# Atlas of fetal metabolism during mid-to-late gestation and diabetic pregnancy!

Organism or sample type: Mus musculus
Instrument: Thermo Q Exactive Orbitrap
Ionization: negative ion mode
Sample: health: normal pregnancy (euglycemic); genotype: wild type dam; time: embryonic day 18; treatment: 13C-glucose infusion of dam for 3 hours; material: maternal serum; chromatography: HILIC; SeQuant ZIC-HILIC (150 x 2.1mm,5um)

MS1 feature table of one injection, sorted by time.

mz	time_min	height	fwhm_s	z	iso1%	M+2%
134.971	4.71	1.9e4	19	-	-	-
217.081	4.76	3.3e5	29	1	26	19
130.070	4.76	1.8e5	29	-	-	-
182.954	4.76	8.5e4	34	-	-	-
200.102	4.76	6.8e4	35	-	-	-
130.105	4.76	6.0e4	29	-	-	-
259.067	4.76	5.9e4	19	-	-	-
213.011	4.76	5.1e4	19	-	-	-
293.109	4.76	3.3e4	16	-	-	-
148.006	4.76	2.8e4	28	-	-	-
193.034	4.76	2.6e4	44	-	-	-
100.051	4.76	2.0e4	25	-	-	-
130.102	4.81	1.4e5	35	-	-	-
236.051	4.81	1.2e5	28	-	-	-
130.046	4.81	1.1e5	32	-	-	-
280.077	4.81	8.7e4	19	1	25	24
176.055	4.81	7.2e4	35	-	-	-
251.030	4.81	5.2e4	19	-	-	-
124.982	4.81	5.2e4	16	-	-	-
130.096	4.81	4.6e4	13	-	-	-
96.007	4.81	4.1e4	132	-	-	-
101.979	4.81	4.0e4	19	-	-	-
200.051	4.81	3.6e4	13	-	-	-
130.106	4.81	3.2e4	26	-	-	-
283.087	4.81	2.8e4	13	-	-	-
273.075	4.86	2.1e5	25	-	-	-
300.119	4.86	1.0e5	25	-	-	-
179.066	4.86	9.0e4	22	-	-	-
130.126	4.86	7.3e4	25	-	-	-
123.987	4.86	4.0e4	19	-	-	-
373.090	4.86	3.5e4	16	-	-	-
339.925	4.86	3.2e4	19	-	-	-
182.979	4.86	3.1e4	22	-	-	-
265.103	4.86	2.5e4	13	-	-	-
242.050	4.86	2.4e4	19	-	-	-
379.110	4.86	2.2e4	16	-	-	-
169.060	4.86	1.9e4	22	-	-	-
250.067	4.92	5.4e5	22	1	20	18
156.011	4.92	1.8e5	25	-	-	-
310.095	4.92	6.9e4	38	1	30	-
157.015	4.92	6.5e4	25	-	-	-
112.022	4.92	6.4e4	25	-	-	-
233.020	4.92	5.1e4	19	-	-	-
444.196	4.92	4.2e4	28	-	-	-
342.121	4.92	3.8e4	13	-	-	-
253.077	4.92	3.4e4	16	-	-	-
283.132	4.92	3.4e4	19	-	-	-
158.018	4.92	3.3e4	19	-	-	-
244.031	4.92	3.0e4	19	-	-	-
212.058	4.92	1.8e4	13	-	-	-
182.048	4.92	1.8e4	13	-	-	-
225.006	4.92	1.7e4	16	-	-	-
200.002	4.92	1.7e4	25	-	-	-
235.952	4.97	2.8e5	31	-	-	-
201.112	4.97	1.3e5	38	-	-	-
190.081	4.97	1.2e5	25	-	-	-
225.075	4.97	8.2e4	19	-	-	-
188.035	4.97	6.8e4	19	-	-	-
153.029	4.97	6.6e4	22	-	-	-
131.008	4.97	4.3e4	22	-	-	-
100.039	4.97	4.2e4	28	-	-	-
207.024	4.97	3.9e4	19	-	-	-
322.007	4.97	3.9e4	16	-	-	-
241.107	4.97	3.6e4	44	-	-	-
191.084	4.97	3.6e4	19	-	-	-
175.023	4.97	3.2e4	101	-	-	-
182.948	4.97	3.0e4	31	-	-	-
236.952	4.97	2.9e4	22	-	-	-
272.049	4.97	2.9e4	16	-	-	-
134.081	4.97	2.7e4	28	-	-	-
253.049	4.97	2.5e4	22	-	-	-
173.007	4.97	2.2e4	41	-	-	-
113.025	4.97	2.0e4	13	-	-	-
189.086	4.97	2.0e4	12	-	-	-
237.949	4.97	1.7e4	16	-	-	-
211.036	4.97	1.5e4	13	-	-	-
126.018	5.02	4.0e5	22	1	10	6
317.099	5.02	1.7e5	28	1	13	-
288.059	5.02	1.4e5	15	-	-	-
218.044	5.02	9.4e4	25	-	-	-
209.040	5.02	6.0e4	19	-	-	-
406.196	5.02	5.2e4	19	-	-	-
184.966	5.02	4.8e4	22	-	-	-
231.022	5.02	4.4e4	12	-	-	-
82.028	5.02	3.7e4	19	-	-	-
127.049	5.02	3.2e4	44	-	-	-
284.143	5.02	2.1e4	12	-	-	-
185.117	5.02	2.1e4	31	-	-	-
246.960	5.02	2.1e4	25	-	-	-
260.113	5.02	1.8e4	12	-	-	-
225.063	5.07	4.0e5	19	1	14	-
320.160	5.07	3.4e5	15	1	17	-
414.168	5.07	2.9e5	15	1	17	-
429.152	5.07	1.9e5	15	-	-	-
216.097	5.07	1.4e5	19	1	21	-
203.066	5.07	1.2e5	22	-	-	-
140.985	5.07	1.0e5	22	-	-	-
266.062	5.07	9.0e4	19	-	-	-
524.248	5.07	8.5e4	12	-	-	-
203.111	5.07	7.9e4	25	-	-	-
279.093	5.07	5.8e4	15	-	-	-
182.011	5.07	5.8e4	19	-	-	-
241.037	5.07	5.0e4	19	-	-	-
265.056	5.07	4.9e4	19	-	-	-
139.005	5.07	4.4e4	19	-	-	-
203.089	5.07	3.9e4	22	-	-	-
148.063	5.07	3.6e4	16	-	-	-
230.102	5.07	3.4e4	28	-	-	-
313.930	5.07	2.6e4	25	-	-	-
256.093	5.07	2.5e4	19	-	-	-
278.123	5.07	2.5e4	22	-	-	-
436.150	5.07	2.1e4	12	-	-	-
267.072	5.07	2.0e4	15	-	-	-
269.040	5.07	1.7e4	12	-	-	-
189.039	5.12	5.9e5	19	1	9	-
407.170	5.12	1.5e5	15	-	-	-
298.955	5.12	1.5e5	15	-	-	-
283.077	5.12	1.1e5	15	-	-	-
182.898	5.12	1.0e5	75	-	-	-
284.061	5.12	9.9e4	15	-	-	-
305.068	5.12	8.7e4	19	-	-	-
116.049	5.12	7.8e4	25	-	-	-
285.064	5.12	5.5e4	15	-	-	-
176.001	5.12	4.6e4	18	-	-	-
137.023	5.12	4.5e4	31	-	-	-
142.064	5.12	4.2e4	22	-	-	-
184.893	5.12	3.3e4	72	-	-	-
159.091	5.12	2.6e4	15	-	-	-
165.996	5.12	2.1e4	35	-	-	-
222.068	5.17	4.3e5	25	-	-	-
425.108	5.17	2.4e5	15	1	24	-
387.116	5.17	2.1e5	12	-	-	-
226.082	5.17	1.2e5	25	-	-	-
80.972	5.17	9.6e4	9	-	-	-
313.070	5.17	9.5e4	12	-	-	-
284.014	5.17	9.5e4	12	-	-	-
203.050	5.17	9.0e4	22	-	-	-
403.110	5.17	8.5e4	16	-	-	-
142.990	5.17	7.4e4	18	-	-	-
316.115	5.17	7.4e4	34	-	-	-
203.071	5.17	7.2e4	28	-	-	-
346.089	5.17	7.2e4	16	-	-	-
145.060	5.17	6.7e4	25	-	-	-
203.159	5.17	6.1e4	19	-	-	-
203.073	5.17	5.9e4	19	-	-	-
125.026	5.17	5.7e4	19	-	-	-
204.078	5.17	5.2e4	22	-	-	-
154.049	5.17	4.3e4	31	-	-	-
347.064	5.17	3.2e4	12	-	-	-
194.028	5.17	1.8e4	19	-	-	-
224.075	5.22	3.5e5	25	-	-	-
344.073	5.22	3.4e5	15	1	19	24
126.903	5.22	3.4e5	16	-	-	-
223.072	5.22	3.3e5	25	-	-	-
227.085	5.22	3.2e5	25	-	-	-
389.084	5.22	2.2e5	16	-	-	-
421.110	5.22	1.9e5	16	-	-	-
136.039	5.22	1.7e5	25	-	-	-
225.079	5.22	1.5e5	25	-	-	-
130.049	5.22	1.1e5	34	-	-	-
422.113	5.22	1.0e5	16	-	-	-
427.129	5.22	9.6e4	12	-	-	-
424.120	5.22	9.4e4	12	-	-	-
124.975	5.22	9.3e4	22	-	-	-
423.116	5.22	7.9e4	19	-	-	-
337.079	5.22	7.0e4	16	-	-	-
124.953	5.22	6.2e4	22	-	-	-
132.101	5.22	5.7e4	25	-	-	-
442.113	5.22	5.5e4	12	-	-	-
124.994	5.22	5.2e4	19	-	-	-
516.159	5.22	5.0e4	16	-	-	-
184.932	5.22	4.5e4	182	-	-	-
348.095	5.22	3.9e4	19	-	-	-
437.167	5.22	3.4e4	12	-	-	-
162.055	5.22	3.3e4	22	-	-	-
94.969	5.22	3.1e4	161	-	-	-
426.126	5.22	3.0e4	16	-	-	-
362.990	5.22	2.7e4	13	-	-	-
94.954	5.22	2.5e4	66	-	-	-
94.991	5.22	2.4e4	34	-	-	-
459.173	5.22	2.1e4	28	-	-	-
199.064	5.27	4.2e5	16	-	-	-
347.016	5.27	1.9e5	22	-	-	-
137.034	5.27	1.8e5	25	-	-	-
182.936	5.27	1.4e5	90	-	-	-
102.018	5.27	8.8e4	28	-	-	-
125.989	5.27	7.1e4	22	-	-	-
326.949	5.27	4.9e4	16	-	-	-
536.125	5.27	4.6e4	22	-	-	-
272.971	5.27	3.2e4	13	-	-	-
122.023	5.27	2.3e4	50	-	-	-
156.101	5.27	2.2e4	109	-	-	-
114.956	5.27	2.0e4	109	-	-	-
547.060	5.33	1.7e5	22	-	-	-
403.012	5.33	1.6e5	19	-	-	-
259.129	5.33	1.5e5	34	1	16	-
78.957	5.33	1.1e5	16	-	-	-
182.955	5.33	9.4e4	53	-	-	-
125.006	5.33	8.0e4	25	-	-	-
121.049	5.33	7.4e4	25	-	-	-
716.203	5.33	7.0e4	16	-	-	-
293.113	5.33	6.4e4	28	-	-	-
422.142	5.33	6.3e4	40	-	-	-
308.076	5.33	6.0e4	22	-	-	-
157.060	5.33	6.0e4	31	-	-	-
336.078	5.33	5.2e4	28	-	-	-
224.036	5.33	5.1e4	31	-	-	-
533.065	5.33	4.4e4	16	-	-	-
158.044	5.33	4.4e4	28	-	-	-
184.987	5.33	4.3e4	103	-	-	-
485.044	5.33	4.1e4	22	-	-	-
429.008	5.33	4.0e4	16	-	-	-
184.951	5.33	3.9e4	72	-	-	-
167.033	5.33	3.5e4	25	-	-	-
135.943	5.33	2.7e4	116	-	-	-
202.118	5.33	2.7e4	22	-	-	-
569.162	5.33	2.4e4	71	-	-	-
112.039	5.33	2.1e4	25	-	-	-
477.057	5.38	3.4e5	22	1	17	-
406.070	5.38	3.3e5	25	-	-	-
599.125	5.38	3.0e5	19	1	22	-
607.110	5.38	2.7e5	22	1	18	-
399.293	5.38	2.1e5	28	-	-	-
821.151	5.38	2.0e5	19	1	19	-
203.029	5.38	1.9e5	15	-	-	-
398.874	5.38	1.4e5	28	-	-	-
187.059	5.38	1.4e5	34	-	-	-
459.047	5.38	1.3e5	22	-	-	-
182.990	5.38	1.1e5	210	-	-	-
99.771	5.38	9.9e4	25	-	-	-
437.036	5.38	9.7e4	34	-	-	-
183.028	5.38	9.5e4	75	-	-	-
637.080	5.38	9.3e4	25	-	-	-
425.077	5.38	7.9e4	25	-	-	-
606.114	5.38	7.3e4	22	-	-	-
197.080	5.38	4.9e4	31	-	-	-
125.027	5.38	4.7e4	16	-	-	-
510.148	5.38	4.1e4	25	-	-	-
190.070	5.38	3.4e4	31	-	-	-
127.038	5.38	3.3e4	40	-	-	-
277.014	5.38	3.3e4	37	-	-	-
79.965	5.38	2.6e4	25	-	-	-
151.014	5.38	2.5e4	19	-	-	-
200.001	5.38	2.3e4	37	-	-	-
75.007	5.43	4.4e5	34	-	-	-
198.963	5.43	4.2e5	25	-	-	-
80.973	5.43	3.1e5	27	-	-	-
399.102	5.43	2.6e5	22	-	-	-
225.033	5.43	2.2e5	34	-	-	-
399.172	5.43	2.1e5	15	-	-	-
199.074	5.43	1.8e5	31	-	-	-
146.080	5.43	1.5e5	24	-	-	-
242.077	5.43	1.2e5	28	-	-	-
629.093	5.43	1.2e5	27	-	-	-
323.019	5.43	1.0e5	19	-	-	-
829.137	5.43	6.8e4	22	-	-	-
399.156	5.43	6.7e4	15	-	-	-
371.090	5.43	6.3e4	31	-	-	-
202.531	5.43	5.9e4	19	-	-	-
399.123	5.43	5.6e4	22	-	-	-
399.190	5.43	5.5e4	15	-	-	-
223.060	5.43	3.2e4	27	-	-	-
206.065	5.43	3.2e4	28	-	-	-
105.054	5.43	3.1e4	132	-	-	-
163.052	5.43	2.8e4	25	-	-	-
185.153	5.43	2.7e4	78	-	-	-
163.005	5.43	2.7e4	12	-	-	-
851.119	5.43	2.4e4	18	-	-	-
363.105	5.48	3.8e5	28	1	14	-
198.959	5.48	2.7e5	21	-	-	-
503.054	5.48	2.7e5	27	1	16	-
317.017	5.48	2.5e5	15	-	-	-
610.167	5.48	2.5e5	27	1	22	-
199.049	5.48	2.1e5	31	-	-	-
199.076	5.48	1.4e5	22	-	-	-
843.132	5.48	1.0e5	22	-	-	-
298.962	5.48	9.9e4	22	-	-	-
115.002	5.48	9.3e4	31	-	-	-
832.194	5.48	7.5e4	27	-	-	-
633.173	5.48	7.3e4	106	-	-	-
398.975	5.48	5.8e4	22	-	-	-
810.211	5.48	5.5e4	25	-	-	-
254.570	5.48	4.8e4	25	-	-	-
497.057	5.48	3.6e4	19	-	-	-
837.124	5.48	3.4e4	19	-	-	-
628.096	5.48	3.3e4	24	-	-	-
161.007	5.48	3.0e4	24	-	-	-
618.153	5.48	2.4e4	22	-	-	-
410.124	5.53	4.4e5	43	1	15	-
199.058	5.53	1.2e5	34	-	-	-
116.056	5.53	8.6e4	21	-	-	-
199.096	5.53	8.3e4	49	-	-	-
244.963	5.53	6.6e4	342	-	-	-
502.058	5.53	6.2e4	27	-	-	-
236.992	5.53	6.1e4	40	-	-	-
632.148	5.53	6.1e4	37	-	-	-
163.036	5.53	4.9e4	28	-	-	-
394.072	5.53	4.0e4	18	-	-	-
166.021	5.53	4.0e4	144	-	-	-
385.086	5.53	4.0e4	28	-	-	-
184.933	5.53	3.8e4	85	-	-	-
182.946	5.53	3.2e4	72	-	-	-
94.969	5.53	3.1e4	78	-	-	-
510.043	5.53	2.7e4	27	-	-	-
459.018	5.53	2.4e4	15	-	-	-
680.182	5.53	2.4e4	15	-	-	-
519.038	5.53	2.4e4	12	-	-	-
854.176	5.53	2.3e4	15	-	-	-
127.050	5.53	1.9e4	40	-	-	-
166.077	5.53	1.6e4	25	-	-	-
171.065	5.58	4.7e5	31	1	11	-
199.109	5.58	3.7e5	21	-	-	-
383.045	5.58	2.1e5	15	-	-	-
187.096	5.58	1.4e5	31	-	-	-
643.088	5.58	1.2e5	34	-	-	-
116.084	5.58	9.7e4	18	-	-	-
194.028	5.58	9.2e4	34	-	-	-
369.059	5.58	8.3e4	24	-	-	-
116.066	5.58	6.5e4	18	-	-	-
99.007	5.58	6.5e4	37	-	-	-
297.013	5.58	6.3e4	43	-	-	-
511.040	5.58	5.2e4	34	-	-	-
116.037	5.58	5.2e4	18	-	-	-
127.075	5.58	5.1e4	34	-	-	-
581.030	5.58	4.1e4	18	-	-	-
213.048	5.58	4.1e4	21	-	-	-
437.167	5.58	3.9e4	22	-	-	-
363.072	5.58	3.4e4	12	-	-	-
267.050	5.58	2.6e4	18	-	-	-
155.106	5.58	2.5e4	65	-	-	-
197.038	5.58	2.2e4	15	-	-	-
221.018	5.63	5.2e5	40	1	6	4
303.010	5.63	3.6e5	43	-	-	-
173.055	5.63	2.7e5	34	1	11	-
632.170	5.63	1.4e5	112	-	-	-
443.044	5.63	1.1e5	24	-	-	-
265.008	5.63	9.3e4	40	-	-	-
182.971	5.63	8.8e4	243	-	-	-
373.100	5.63	8.6e4	21	-	-	-
353.039	5.63	7.3e4	15	-	-	-
465.087	5.63	7.3e4	21	-	-	-
429.048	5.63	6.1e4	37	-	-	-
152.985	5.63	4.7e4	25	-	-	-
186.112	5.63	3.3e4	100	-	-	-
603.013	5.63	3.0e4	12	-	-	-
301.027	5.63	2.8e4	21	-	-	-
261.148	5.63	1.8e4	60	-	-	-
294.992	5.68	3.1e5	31	1	8	-
420.126	5.68	2.8e5	28	1	16	-
433.121	5.68	2.8e5	19	1	20	8
128.070	5.68	2.6e5	25	1	7	-
379.099	5.68	1.4e5	22	-	-	-
302.014	5.68	8.8e4	46	-	-	-
125.034	5.68	8.6e4	28	-	-	-
293.996	5.68	7.4e4	31	-	-	-
325.079	5.68	6.6e4	15	-	-	-
388.080	5.68	6.5e4	25	-	-	-
451.091	5.68	5.9e4	18	-	-	-
261.011	5.68	5.3e4	28	-	-	-
381.080	5.68	5.2e4	25	-	-	-
351.070	5.68	5.1e4	19	-	-	-
441.081	5.68	4.1e4	40	-	-	-
253.034	5.68	4.0e4	22	-	-	-
379.991	5.68	3.8e4	28	-	-	-
375.020	5.68	3.4e4	15	-	-	-
185.041	5.68	3.3e4	21	-	-	-
378.061	5.68	3.0e4	28	-	-	-
324.992	5.68	2.4e4	15	-	-	-
359.075	5.68	2.3e4	15	-	-	-
175.071	5.68	2.3e4	19	-	-	-
129.002	5.68	2.2e4	21	-	-	-
450.095	5.68	2.0e4	15	-	-	-
179.020	5.68	2.0e4	22	-	-	-
124.039	5.68	1.5e4	24	-	-	-
152.994	5.73	4.7e5	28	-	-	-
380.987	5.73	1.5e5	28	-	-	-
233.077	5.73	8.7e4	22	-	-	-
215.055	5.73	8.4e4	37	-	-	-
116.083	5.73	7.6e4	19	-	-	-
81.044	5.73	7.1e4	25	-	-	-
265.043	5.73	6.6e4	22	-	-	-
197.011	5.73	6.5e4	28	-	-	-
435.087	5.73	5.1e4	22	-	-	-
143.044	5.73	4.4e4	28	-	-	-
397.063	5.73	3.4e4	16	-	-	-
329.086	5.73	3.2e4	22	-	-	-
318.995	5.73	3.0e4	19	-	-	-
181.035	5.73	2.6e4	16	-	-	-
116.087	5.73	2.3e4	15	-	-	-
349.089	5.73	2.3e4	34	-	-	-
432.105	5.73	2.2e4	15	-	-	-
182.949	5.73	2.2e4	51	-	-	-
253.085	5.73	1.9e4	43	-	-	-
480.138	5.79	2.4e5	25	1	17	-
239.565	5.79	2.2e5	28	-	-	-
147.028	5.79	1.5e5	142	-	-	-
372.969	5.79	1.3e5	28	-	-	-
165.075	5.79	1.1e5	31	-	-	-
450.978	5.79	9.8e4	25	-	-	-
151.024	5.79	8.0e4	28	-	-	-
